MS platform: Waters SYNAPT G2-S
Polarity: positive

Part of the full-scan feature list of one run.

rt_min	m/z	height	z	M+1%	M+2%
23.49	281.049	1.8e2	-	-	-
23.51	326.375	2.9e2	-	-	-
23.51	612.188	1.9e2	-	-	-
23.53	116.985	2.0e2	-	-	-
23.53	658.509	1.5e2	-	-	-
23.53	139.915	1.4e2	-	-	-
23.56	102.968	2.2e2	-	-	-
23.58	273.166	1.8e2	-	-	-
23.58	761.231	1.4e2	-	-	-
23.60	612.180	3.0e2	-	-	-
23.60	570.593	2.9e2	-	-	-
23.60	226.009	2.6e2	-	-	-
23.60	207.123	1.3e2	-	-	-
23.61	247.001	1.7e2	-	-	-
23.61	551.637	1.2e2	-	-	-
23.63	231.124	1.5e2	-	-	-
23.63	355.068	1.4e2	-	-	-
23.63	376.356	1.2e2	-	-	-
23.63	753.238	1.2e2	-	-	-
23.65	392.244	1.7e2	-	-	-
23.65	705.130	1.4e2	-	-	-
23.68	230.249	2.2e2	-	-	-
23.68	335.338	1.8e2	-	-	-
23.68	189.114	1.4e2	-	-	-
23.69	693.179	3.5e2	-	-	-
23.69	169.135	2.8e2	-	-	-
23.69	199.178	1.8e2	-	-	-
23.69	143.018	1.8e2	-	-	-
23.69	156.065	1.6e2	-	-	-
23.69	398.975	1.5e2	-	-	-
23.69	488.507	1.2e2	-	-	-
23.69	123.041	1.2e2	-	-	-
23.71	413.265	2.1e2	-	-	-
23.71	181.168	1.3e2	-	-	-
23.73	835.241	4.2e2	-	-	-
23.73	420.963	1.6e2	-	-	-
23.73	348.329	1.4e2	-	-	-
23.73	194.115	1.2e2	-	-	-
23.75	194.154	4.0e2	-	-	-
23.75	802.244	1.8e2	-	-	-
23.75	610.170	1.3e2	-	-	-
23.76	762.215	1.9e2	-	-	-
23.76	180.980	1.8e2	-	-	-
23.76	659.479	1.7e2	-	-	-
23.78	258.278	2.9e2	-	-	-
23.78	310.200	1.5e2	-	-	-
23.80	107.060	1.5e2	-	-	-
23.81	187.127	2.5e2	-	-	-
23.81	149.023	2.2e2	-	-	-
23.81	536.161	2.1e2	-	-	-
23.81	348.323	2.0e2	-	-	-
23.81	360.955	1.9e2	-	-	-
23.81	663.444	1.8e2	-	-	-
23.81	209.169	1.7e2	-	-	-
23.83	285.040	2.2e2	-	-	-
23.83	537.163	1.6e2	-	-	-
23.83	688.204	1.5e2	-	-	-
23.83	323.990	1.3e2	-	-	-
23.85	307.011	2.1e2	-	-	-
23.85	217.102	1.6e2	-	-	-
23.85	125.107	1.4e2	-	-	-
23.85	139.914	1.2e2	-	-	-
23.85	231.121	1.2e2	-	-	-
23.85	722.498	1.2e2	-	-	-
23.87	148.086	2.4e2	-	-	-
23.87	556.443	1.3e2	-	-	-
23.87	401.214	1.3e2	-	-	-
23.88	570.454	1.8e2	-	-	-
23.88	423.199	1.5e2	-	-	-
23.88	460.477	1.4e2	-	-	-
23.88	213.242	1.2e2	-	-	-
23.90	165.051	2.2e2	-	-	-
23.90	209.152	2.1e2	-	-	-
23.90	214.954	2.0e2	-	-	-
23.90	658.506	2.0e2	-	-	-
23.90	613.178	1.9e2	-	-	-
23.90	126.999	1.7e2	-	-	-
23.92	247.165	2.2e2	-	-	-
23.92	227.009	2.1e2	-	-	-
23.92	180.978	1.9e2	-	-	-
23.92	522.596	1.6e2	-	-	-
23.92	286.334	1.5e2	-	-	-
23.92	429.237	1.4e2	-	-	-
23.95	242.984	3.5e2	-	-	-
23.95	354.283	3.4e2	-	-	-
23.95	835.231	2.7e2	-	-	-
23.95	688.188	1.2e2	-	-	-
23.96	165.115	2.1e2	-	-	-
23.96	227.006	1.6e2	-	-	-
23.96	346.308	1.6e2	-	-	-
23.96	194.117	1.2e2	-	-	-
23.98	104.992	3.8e2	-	-	-
23.98	241.987	3.6e2	-	-	-
23.98	242.282	2.0e2	-	-	-
24.00	144.032	3.7e2	-	-	-
24.00	693.175	3.5e2	-	-	-
24.00	212.236	3.3e2	-	-	-
24.00	611.180	3.1e2	-	-	-
24.00	762.211	2.9e2	1	32	-
24.00	711.199	2.5e2	-	-	-
